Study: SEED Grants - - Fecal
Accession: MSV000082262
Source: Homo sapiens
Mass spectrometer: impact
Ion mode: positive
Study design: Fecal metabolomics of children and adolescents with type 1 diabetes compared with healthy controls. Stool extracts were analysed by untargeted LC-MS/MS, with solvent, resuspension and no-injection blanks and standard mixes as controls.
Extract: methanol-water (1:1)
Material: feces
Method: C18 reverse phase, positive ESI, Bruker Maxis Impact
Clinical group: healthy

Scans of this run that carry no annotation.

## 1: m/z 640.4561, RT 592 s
strong (>30%): 640.456
weak (<5%): 637.453 173.157

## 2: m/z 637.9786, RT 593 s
strong (>30%): 226.955 173.157 158.967
medium (5-30%): 636.478 636.444 634.767 211.096 117.094 115.114 90.978

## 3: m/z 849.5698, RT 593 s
strong (>30%): 816.578 816.075 815.574
medium (5-30%): 817.080 815.069 814.570
weak (<5%): 846.100 845.595 817.579 815.974

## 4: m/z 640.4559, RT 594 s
strong (>30%): 640.456

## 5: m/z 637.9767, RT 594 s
strong (>30%): 226.955 173.157 158.965 115.113
medium (5-30%): 635.481 634.438 617.464 371.247 231.198 211.099

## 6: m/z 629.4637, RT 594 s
strong (>30%): 173.156
medium (5-30%): 627.487 429.286 371.248 369.271 231.199 226.957 158.966 117.093 115.113

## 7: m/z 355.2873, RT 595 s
strong (>30%): 355.288
medium (5-30%): 90.978 82.948
weak (<5%): 80.953

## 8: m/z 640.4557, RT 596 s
strong (>30%): 640.456

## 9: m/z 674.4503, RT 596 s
strong (>30%): 641.460 640.959 640.456
medium (5-30%): 641.959
weak (<5%): 672.448 671.514 671.482 642.459 365.141 226.955

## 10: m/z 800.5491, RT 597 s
strong (>30%): 800.551
weak (<5%): 797.607 797.558 778.046 621.433 505.346 447.301 389.253 226.954 158.966

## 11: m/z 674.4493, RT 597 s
strong (>30%): 641.459 640.957 640.456
medium (5-30%): 641.962
weak (<5%): 671.509 642.453 365.138 265.963 158.968 129.990

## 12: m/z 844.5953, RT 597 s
strong (>30%): 844.595
weak (<5%): 816.078 815.576 621.429 563.382 505.345 447.306 117.093

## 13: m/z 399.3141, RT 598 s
strong (>30%): 399.314
medium (5-30%): 129.987
weak (<5%): 397.309 90.978

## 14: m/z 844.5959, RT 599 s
strong (>30%): 844.595
weak (<5%): 815.576 621.427 563.384 505.342 447.300 389.256 175.136 157.105 117.092

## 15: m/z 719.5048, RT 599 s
strong (>30%): 719.502
medium (5-30%): 717.511 640.455 226.953
weak (<5%): 716.508 466.870 420.858 398.880 243.945 242.930

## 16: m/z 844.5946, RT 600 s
strong (>30%): 844.596
weak (<5%): 679.470 621.429 563.385 505.342 447.298 389.256 117.092

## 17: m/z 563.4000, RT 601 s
strong (>30%): 561.417 226.955 158.966 90.978
medium (5-30%): 505.340 447.300 438.296 409.272 389.254 351.231

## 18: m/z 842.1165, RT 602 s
strong (>30%): 737.512 679.471 621.427 563.388 505.342 447.297 389.256 186.127 175.136 157.107

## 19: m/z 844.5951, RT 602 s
strong (>30%): 844.595
weak (<5%): 621.425 563.382 505.342 447.298

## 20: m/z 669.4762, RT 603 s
strong (>30%): 669.476
weak (<5%): 667.525 667.454 666.479 640.458 226.954 158.966 129.991

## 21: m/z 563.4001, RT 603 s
strong (>30%): 389.256 226.955 158.967
medium (5-30%): 561.385 467.316 447.300 438.296 409.277 380.252 117.093

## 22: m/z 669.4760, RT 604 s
strong (>30%): 669.476
weak (<5%): 226.954 173.157

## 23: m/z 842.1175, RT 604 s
strong (>30%): 737.509 679.471 621.425 563.384 505.339 447.297 389.257 226.955 186.126 175.134

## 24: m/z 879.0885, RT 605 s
strong (>30%): 845.598 845.096 844.595
medium (5-30%): 846.099 844.090 843.583
weak (<5%): 847.101 846.601 845.423 844.958

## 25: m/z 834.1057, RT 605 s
strong (>30%): 831.076 830.573 830.070 621.425
medium (5-30%): 737.513 563.384 505.342 447.298 389.255 117.093

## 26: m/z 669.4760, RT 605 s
strong (>30%): 669.476

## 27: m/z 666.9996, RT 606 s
strong (>30%): 664.483 663.475 226.955 173.156 115.112
medium (5-30%): 231.198 185.139

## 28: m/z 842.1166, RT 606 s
strong (>30%): 737.510 679.471 621.424 563.387 505.340 447.300 389.258 226.956 175.136 117.093

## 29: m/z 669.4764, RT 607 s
strong (>30%): 669.477
weak (<5%): 173.157

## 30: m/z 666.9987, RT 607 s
strong (>30%): 664.477 663.473 226.955 173.156 115.112
medium (5-30%): 665.477 369.266 231.200 158.967 117.093

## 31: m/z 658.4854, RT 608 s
strong (>30%): 173.156 115.113
medium (5-30%): 655.459 654.949 387.278 369.266 311.222 231.198 226.954 117.092

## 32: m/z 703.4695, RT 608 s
strong (>30%): 670.481 669.979 669.478
medium (5-30%): 670.984 226.955
weak (<5%): 701.507 671.485 643.451 362.934 158.966

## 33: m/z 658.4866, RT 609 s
strong (>30%): 173.156 115.113
medium (5-30%): 654.949 543.397 429.289 371.241 311.225 231.199 174.159 117.092

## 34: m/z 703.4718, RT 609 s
strong (>30%): 670.480 669.978 669.477
medium (5-30%): 670.983 226.955
weak (<5%): 701.499 671.486 669.887 365.142 158.966

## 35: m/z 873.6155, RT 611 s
strong (>30%): 873.616
weak (<5%): 845.094 844.594 679.466 621.426 563.385 447.300 389.260 226.956 117.093

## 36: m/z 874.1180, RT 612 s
strong (>30%): 874.118
medium (5-30%): 872.609
weak (<5%): 845.097 844.594 679.463 621.432 505.339 447.298 226.954 175.136

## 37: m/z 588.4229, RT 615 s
strong (>30%): 563.387 505.341 503.321 496.331 467.309 447.298 438.295 409.270 389.256 117.092

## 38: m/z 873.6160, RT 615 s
strong (>30%): 873.615
weak (<5%): 679.468 621.427 563.385 505.342 447.298

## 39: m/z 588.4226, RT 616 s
strong (>30%): 563.385 525.360 505.340 467.317 447.298 438.292 409.273 389.255 371.244 331.214

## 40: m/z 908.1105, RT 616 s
strong (>30%): 874.618 874.117 873.616
medium (5-30%): 875.623 875.121
weak (<5%): 876.120 873.108 872.610 362.929 226.953

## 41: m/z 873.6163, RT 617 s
strong (>30%): 873.616
weak (<5%): 795.558 679.469 621.426 563.383 505.342 447.298

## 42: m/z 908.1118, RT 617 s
strong (>30%): 874.619 874.116 873.615
medium (5-30%): 875.624 875.121
weak (<5%): 876.122 873.117 872.606 430.920 226.957

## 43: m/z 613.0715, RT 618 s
strong (>30%): 590.743 590.410 590.074
medium (5-30%): 610.089 609.750 591.414 591.077 589.741
weak (<5%): 589.402 216.923

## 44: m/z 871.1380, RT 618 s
strong (>30%): 795.559 737.513 679.468 621.422 563.381 505.342 447.298 186.128 175.135 117.092

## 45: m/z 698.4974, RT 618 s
strong (>30%): 698.498
weak (<5%): 226.955

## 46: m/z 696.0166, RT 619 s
strong (>30%): 226.956 216.927 173.156 158.966 115.114
medium (5-30%): 231.199 218.922 185.138 174.158 117.094

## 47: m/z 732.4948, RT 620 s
strong (>30%): 699.501 698.999 698.497
medium (5-30%): 700.003 226.954
weak (<5%): 729.519 701.006 700.505 265.966 158.966

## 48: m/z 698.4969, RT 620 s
strong (>30%): 698.497
weak (<5%): 226.954

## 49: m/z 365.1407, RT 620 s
strong (>30%): 365.142 158.966 90.978
medium (5-30%): 226.954 184.894
weak (<5%): 161.023

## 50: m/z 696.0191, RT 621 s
strong (>30%): 226.954 216.925 173.155 115.113
medium (5-30%): 429.290 231.199 218.919 185.135 158.966 117.093

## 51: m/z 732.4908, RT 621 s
strong (>30%): 699.500 698.999 698.498
medium (5-30%): 700.001
weak (<5%): 700.502 698.897 265.964 226.954 158.967

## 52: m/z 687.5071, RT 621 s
strong (>30%): 684.478 173.156 115.113
medium (5-30%): 685.504 683.978 429.287 311.225 231.198 226.953 81.033

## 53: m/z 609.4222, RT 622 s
strong (>30%): 609.422
medium (5-30%): 590.407 590.074
weak (<5%): 591.078 590.744 589.730 226.956 158.967 129.990 117.093

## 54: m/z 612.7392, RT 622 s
strong (>30%): 610.090 609.756 609.422
medium (5-30%): 610.757 610.427 590.409 590.076
weak (<5%): 611.092 609.081 590.742

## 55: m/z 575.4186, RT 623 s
strong (>30%): 575.420 261.149
medium (5-30%): 573.461 573.410 262.156 226.954 216.925 164.924 158.966 142.941

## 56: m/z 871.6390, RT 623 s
strong (>30%): 795.561 737.508 698.500 679.466 621.427 563.387 505.341 389.259 362.929 226.954

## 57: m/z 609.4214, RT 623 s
strong (>30%): 609.422
weak (<5%): 590.746 590.408 590.076 505.339 226.954 158.965 129.990

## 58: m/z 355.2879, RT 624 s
strong (>30%): 355.288
medium (5-30%): 226.959 158.966 90.977 82.948 80.949

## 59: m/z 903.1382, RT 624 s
strong (>30%): 903.140
medium (5-30%): 901.627
weak (<5%): 874.622 874.115 873.614 737.508 621.423 430.922 362.933 226.955

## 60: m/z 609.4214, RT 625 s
strong (>30%): 609.422
weak (<5%): 447.298
